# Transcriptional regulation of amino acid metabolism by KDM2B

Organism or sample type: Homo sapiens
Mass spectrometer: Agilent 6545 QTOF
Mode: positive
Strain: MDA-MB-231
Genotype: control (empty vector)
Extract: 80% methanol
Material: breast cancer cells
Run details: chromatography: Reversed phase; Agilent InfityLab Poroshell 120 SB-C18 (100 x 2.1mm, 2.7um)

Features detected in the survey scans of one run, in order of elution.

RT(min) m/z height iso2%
16.55 487.1539 2.1e5 -
16.55 462.4332 1.9e5 -
16.55 129.0909 1.7e5 -
16.56 514.4674 5.5e5 -
16.56 572.4346 3.6e5 -
16.56 616.4618 2.7e5 -
16.56 706.5996 2.2e5 -
16.56 468.4095 1.9e5 -
16.56 223.2053 1.7e5 -
16.57 214.0890 5.1e5 -
16.57 269.2469 2.9e5 -
16.57 197.1531 2.5e5 -
16.57 330.2626 1.8e5 -
16.57 129.1020 1.8e5 -
16.58 146.9736 2.9e5 -
16.58 239.1269 2.7e5 -
16.58 506.1478 2.2e5 -
16.58 842.8502 1.8e5 -
16.59 298.2734 2.6e5 -
16.59 227.2113 2.5e5 -
16.59 370.3203 2.2e5 -
16.59 418.3782 1.9e5 -
16.59 229.0553 1.8e5 -
16.59 660.4874 1.7e5 -
16.61 390.2845 8.7e5 -
16.61 329.2105 3.4e5 -
16.61 191.1457 3.0e5 -
16.61 395.3966 3.0e5 -
16.61 293.2467 2.8e5 -
16.61 150.1276 1.8e5 -
16.61 700.2328 1.8e5 -
16.62 373.3765 3.8e5 -
16.62 493.3725 2.0e5 -
16.62 530.3388 1.8e5 -
16.62 405.2998 1.7e5 -
16.63 176.1431 2.8e5 -
16.63 183.1375 1.8e5 -
16.64 514.4493 5.5e5 -
16.64 475.4542 2.6e5 -
16.64 346.3204 2.3e5 -
16.65 440.4086 8.5e5 -
16.65 327.2633 3.4e5 -
16.65 439.4325 3.2e5 -
16.65 287.2393 3.1e5 -
16.65 313.2917 2.6e5 -
16.65 298.2454 1.9e5 -
16.65 265.2519 1.7e5 -
16.66 330.2091 5.0e5 -
16.66 309.3261 3.1e5 -
16.66 439.3954 2.6e5 -
16.66 111.0108 2.2e5 -
16.66 198.0138 2.0e5 -
16.66 870.8106 1.7e5 -
16.67 87.0920 9.1e5 -
16.67 169.1331 2.8e5 -
16.67 568.3478 2.1e5 -
16.68 285.2414 9.7e5 -
16.68 86.0968 4.2e5 -
16.68 195.0151 2.4e5 -
16.68 225.2209 2.2e5 -
16.70 199.1798 8.3e5 -
16.70 144.1381 2.1e5 -
16.70 468.3523 1.7e5 -
16.70 180.1127 1.7e5 -
16.71 370.3314 3.5e5 -
16.71 396.2411 2.7e5 -
16.71 490.4446 2.4e5 -
16.71 681.4825 2.0e5 -
16.73 416.2660 3.7e5 -
16.73 373.3664 3.6e5 -
16.73 154.0570 3.0e5 -
16.73 97.7309 2.9e5 -
16.73 94.0654 2.2e5 -
16.74 223.2053 3.5e5 -
16.74 205.1615 3.2e5 -
16.74 308.2943 3.0e5 -
16.74 516.4250 2.5e5 -
16.74 544.4643 2.4e5 -
16.74 599.5241 2.1e5 -
16.75 675.6756 1.2e6 -
16.75 438.2657 1.0e6 -
16.75 360.3225 8.7e5 -
16.75 764.7293 7.7e5 -
16.75 358.3669 7.3e5 -
16.75 140.0414 2.8e5 -
16.75 298.2735 2.4e5 -
16.75 475.4548 2.4e5 -
16.75 875.7677 2.0e5 -
16.76 467.4074 6.6e5 -
16.76 272.2574 4.8e5 -
16.76 466.4435 2.8e5 -
16.76 277.1791 2.1e5 -
16.76 239.1272 1.8e5 -
16.76 501.3784 1.8e5 -
16.78 376.3319 6.8e5 -
16.78 274.2732 4.9e5 -
16.78 475.3454 2.6e5 -
16.78 311.1844 2.0e5 -
16.78 278.1592 1.7e5 -
16.79 381.3732 2.8e5 -
16.79 317.3036 2.8e5 -
16.79 341.3505 2.3e5 -
16.79 578.4970 1.9e5 -
16.80 321.3149 4.1e5 -
16.80 169.0856 2.4e5 -
16.80 766.7330 2.3e5 -
16.80 526.4877 2.3e5 -
16.80 390.3760 2.3e5 -
16.80 481.4536 1.9e5 -
16.80 276.8925 1.8e5 -
16.81 194.1534 3.5e5 -
16.81 383.1396 2.3e5 -
16.81 213.1842 2.1e5 -
16.81 554.1748 1.9e5 -
16.82 547.4788 8.5e5 -
16.82 325.3207 5.2e5 -
16.82 659.2707 2.7e5 -
16.82 842.8519 2.6e5 -
16.82 200.1639 2.1e5 -
16.83 511.4205 4.4e5 -
16.83 359.2967 3.3e5 -
16.83 480.1557 2.8e5 -
16.84 440.2668 4.0e5 -
16.84 131.9612 2.3e5 -
16.84 423.4023 2.2e5 -
16.84 298.3467 2.0e5 -
16.86 352.2688 4.0e5 -
16.86 194.1172 2.6e5 -
16.86 460.2925 2.4e5 -
16.86 586.5111 2.4e5 -
16.86 253.1790 2.2e5 -
16.86 148.1117 1.9e5 -
16.86 83.0859 1.9e5 -
16.86 129.1021 1.8e5 -
16.87 349.2585 2.7e5 -
16.87 261.2419 2.6e5 -
16.87 608.4053 2.2e5 -
16.88 116.1434 1.1e6 -
16.88 284.3302 3.5e5 -
16.88 568.4999 2.4e5 -
16.88 441.2972 2.3e5 -
16.88 488.4293 2.0e5 -
16.88 134.1042 1.9e5 -
16.88 555.4185 1.9e5 -
16.88 530.3377 1.8e5 -
16.89 327.3361 7.6e5 -
16.89 326.2681 4.8e5 -
16.89 297.2415 4.0e5 -
16.89 322.2950 3.8e5 -
16.89 181.1694 2.3e5 -
16.89 126.0258 2.2e5 -
16.89 463.3918 1.9e5 -
16.90 344.3150 5.5e5 -
16.90 468.4582 4.0e5 -
16.90 191.1537 2.9e5 -
16.90 870.8108 2.1e5 -
16.90 213.1956 2.1e5 -
16.90 334.1845 1.8e5 -
16.90 475.4547 1.7e5 -
16.91 185.1645 2.9e5 -
16.91 544.4642 2.4e5 -
16.91 708.5963 1.8e5 -
16.92 366.3211 7.2e5 -
16.92 89.1158 5.8e5 -
16.92 481.4535 2.5e5 -
16.92 182.0231 1.7e5 -
16.92 337.2218 1.7e5 -
16.93 118.1226 6.7e5 -
16.93 448.3488 4.1e5 -
16.93 328.3202 3.6e5 -
16.93 111.0108 2.9e5 -
16.93 177.1382 2.4e5 -
16.93 475.4721 2.3e5 -
16.93 349.2936 2.2e5 -
16.93 275.1633 1.8e5 -
16.95 547.4013 1.3e6 -
16.95 353.3236 1.1e6 -
16.95 370.2947 3.5e5 -
16.95 317.2872 2.9e5 -
16.95 490.4094 2.7e5 -
16.95 191.1457 2.7e5 -
16.95 232.1903 2.2e5 -
16.95 517.3075 1.9e5 -
16.95 404.3736 1.8e5 -
16.96 389.3611 4.7e5 -
16.96 154.0570 3.5e5 -
16.96 517.4612 3.0e5 -
16.96 290.1590 2.2e5 -
16.96 485.4557 2.2e5 -
16.96 628.1940 1.9e5 -
16.96 614.5701 1.7e5 -
16.97 271.2260 8.3e5 -
16.97 465.3747 7.6e5 -
16.97 318.2991 7.1e5 -
16.97 492.4050 6.5e5 -
16.97 511.4713 4.4e5 -
16.97 272.2577 4.0e5 -
16.97 269.2260 3.8e5 -
16.97 141.0574 3.2e5 -
16.97 397.3852 2.9e5 -
16.97 504.3194 2.4e5 -
16.97 631.4963 2.4e5 -
16.97 944.8720 2.4e5 -
16.97 440.4278 2.0e5 -
16.97 166.0971 1.9e5 -
16.97 277.1795 1.8e5 -
16.97 628.4664 1.7e5 -
16.98 454.3738 7.6e5 -
16.98 341.3044 5.9e5 -
16.98 253.2155 3.6e5 -
16.98 108.0809 3.5e5 -
16.98 571.5294 2.7e5 -
16.98 544.4643 2.6e5 -
16.98 505.4087 2.6e5 -
16.98 707.6036 2.4e5 -
16.98 554.1746 2.1e5 -
16.98 480.1555 2.0e5 -
16.98 298.2734 2.0e5 -
16.99 288.2525 6.1e5 -
16.99 459.2390 3.1e5 -
16.99 774.2503 2.2e5 -
16.99 638.5345 2.0e5 -
17.00 421.3217 9.3e5 -
17.00 381.2964 6.2e5 -
17.00 498.4000 5.5e5 -
17.00 482.4375 2.3e5 -
17.00 227.1998 2.1e5 -
17.01 251.0460 1.4e6 -
17.01 363.1710 8.3e5 -
17.01 267.2675 7.5e5 -
17.01 367.3676 5.9e5 -
17.01 542.4250 4.8e5 -
17.01 501.4873 3.0e5 -
17.01 418.3777 2.9e5 -
17.01 658.5240 2.8e5 -
17.01 100.9317 2.7e5 -
17.01 601.5557 2.5e5 -
17.01 875.7647 2.4e5 -
17.01 611.4175 2.4e5 -
17.01 154.0607 2.0e5 -
17.01 183.1375 1.9e5 -
17.01 810.8219 1.8e5 -
17.01 560.3497 1.8e5 -
17.04 374.3440 5.1e5 -
17.04 408.2304 3.2e5 -
17.04 311.1697 1.8e5 -
17.04 217.1066 1.7e5 -
17.05 630.4782 4.2e5 -
17.05 389.3963 3.2e5 -
17.05 823.8077 2.5e5 -
17.07 396.4056 4.6e5 -
17.07 502.3727 3.4e5 -
17.07 526.4881 3.3e5 -
17.07 674.5045 2.1e5 -
17.08 708.5964 3.0e5 -
17.08 482.3674 2.9e5 -
17.08 592.3190 2.6e5 -
17.08 475.4736 2.1e5 -
17.09 381.3829 5.4e5 -
17.09 842.8507 2.9e5 -
17.09 237.0779 2.2e5 -
17.09 180.1090 1.7e5 -
17.10 502.3169 1.0e6 -
17.10 295.2737 6.0e5 -
17.10 191.1537 3.6e5 -
17.10 608.4061 2.9e5 -
17.10 215.0396 2.9e5 -
17.10 169.1331 2.6e5 -
17.10 293.1740 2.4e5 -
17.10 581.4609 2.3e5 -
17.10 138.0660 1.9e5 -
17.10 687.5580 1.8e5 -
17.10 88.9686 1.7e5 -
17.12 360.3616 4.2e5 -
17.12 631.4964 2.6e5 -
17.12 681.4831 2.3e5 -
17.12 980.7948 2.0e5 -
17.13 140.0414 4.7e5 -
17.13 590.4247 3.9e5 -
17.13 836.7749 3.4e5 -
17.13 269.2469 2.8e5 -
17.13 678.4774 2.5e5 -
17.13 318.1908 1.9e5 -
17.14 416.3911 1.1e6 -
17.14 303.2523 3.3e5 -
17.14 634.4512 3.1e5 -
17.14 635.4543 2.5e5 -
17.14 239.1272 2.1e5 -
17.14 575.3447 1.7e5 -
17.15 320.2793 2.5e5 -
17.15 183.1011 2.4e5 -
17.15 615.4317 2.2e5 -
17.15 638.4983 2.2e5 -
17.15 945.8742 2.0e5 -
17.16 379.2373 1.3e6 -
17.16 250.0859 5.2e5 -
17.16 529.3370 5.1e5 -
17.16 129.9796 3.1e5 -
17.16 810.8220 2.2e5 -
17.16 243.1949 1.8e5 -
17.17 525.4881 9.0e5 -
17.17 707.6014 3.4e5 -
17.17 208.0108 3.3e5 -
17.17 555.4182 2.5e5 -
17.17 604.5495 2.1e5 -
17.17 368.3878 2.0e5 -
17.17 390.3757 1.8e5 -
17.18 448.3487 5.5e5 -
17.18 611.4176 4.3e5 -
17.19 837.7827 3.0e5 -
17.19 349.2587 2.1e5 -
17.21 487.4723 5.5e5 -
17.21 396.4049 4.9e5 -
17.21 632.3443 3.4e5 -
17.21 460.4432 3.2e5 -
17.21 638.3621 3.2e5 -
17.21 614.5701 2.9e5 -
17.21 481.4540 2.9e5 -
17.21 554.1745 2.3e5 -
17.21 126.0260 1.8e5 -
17.21 747.7206 1.7e5 -
17.22 439.4326 4.7e5 -
17.22 708.5956 3.2e5 -
17.22 700.2326 2.8e5 -
17.22 186.0038 2.2e5 -
17.22 394.3514 1.8e5 -
17.23 468.3890 8.7e5 -
17.23 181.0492 6.8e5 -
17.24 367.1319 5.5e5 -
17.24 389.3611 4.7e5 -
17.24 432.4383 4.3e5 -
17.24 836.7756 3.9e5 -
17.24 875.7653 3.4e5 -
17.25 281.2469 4.0e5 -
17.25 631.4951 3.9e5 -
17.25 191.1538 3.8e5 -
17.25 253.1794 2.9e5 -
17.25 477.4142 2.8e5 -
17.25 557.4434 2.5e5 -
17.25 705.5861 2.2e5 -
17.25 870.8100 2.0e5 -
17.26 127.0725 3.8e5 -
17.26 334.1851 2.2e5 -
17.26 377.3446 2.0e5 -
17.26 1019.7105 1.9e5 -
17.26 957.8498 1.8e5 -
17.27 424.3630 9.2e5 -
17.27 396.3643 4.0e5 -
17.27 503.1484 3.5e5 -
17.27 570.5063 2.6e5 -
17.27 824.8145 1.8e5 -
17.28 680.4787 5.9e5 -
17.28 135.0803 2.2e5 -
17.28 245.1933 2.1e5 -
17.30 191.1456 3.6e5 -
17.30 592.5135 3.2e5 -
17.30 141.0386 3.1e5 -
17.30 211.1800 2.9e5 -
17.30 538.4547 1.7e5 -
17.31 688.5196 7.0e5 -
17.31 313.2915 3.4e5 -
17.31 227.2112 3.1e5 -
17.31 594.3926 2.3e5 -
17.32 395.4046 9.6e5 -
17.32 512.4153 8.8e5 -
17.32 272.2576 3.4e5 -
17.32 121.9872 2.8e5 -
17.32 1018.7068 2.8e5 -
17.32 673.5638 2.6e5 -
17.32 265.1276 1.7e5 -
17.33 556.4417 9.4e5 -
17.33 644.4928 9.4e5 -
17.33 607.4048 6.5e5 -
17.33 154.0570 5.1e5 -
17.33 173.0991 4.1e5 -
17.33 479.4263 3.9e5 -
17.33 269.2261 3.5e5 -
17.33 475.3446 3.3e5 -
17.33 130.0320 2.6e5 -
17.33 704.5839 2.4e5 -
17.33 318.1907 2.0e5 -
17.34 703.4490 5.6e5 -
17.34 292.2835 3.9e5 -
17.34 906.5695 3.9e5 -
17.34 689.5212 3.5e5 -
17.34 85.1003 2.8e5 -
17.35 511.4723 6.1e5 -
17.35 526.4892 5.4e5 -
17.35 708.5102 5.2e5 -
17.35 344.2254 5.1e5 -
17.35 329.0048 2.3e5 -
17.35 208.0108 2.2e5 -
17.36 732.5454 4.1e5 -
17.36 736.5421 2.9e5 -
17.36 333.3335 1.9e5 -
17.37 173.0284 4.3e5 -
17.37 154.0607 4.1e5 -
17.37 638.5344 3.8e5 -
17.37 469.4265 2.7e5 -
17.37 477.4138 2.5e5 -
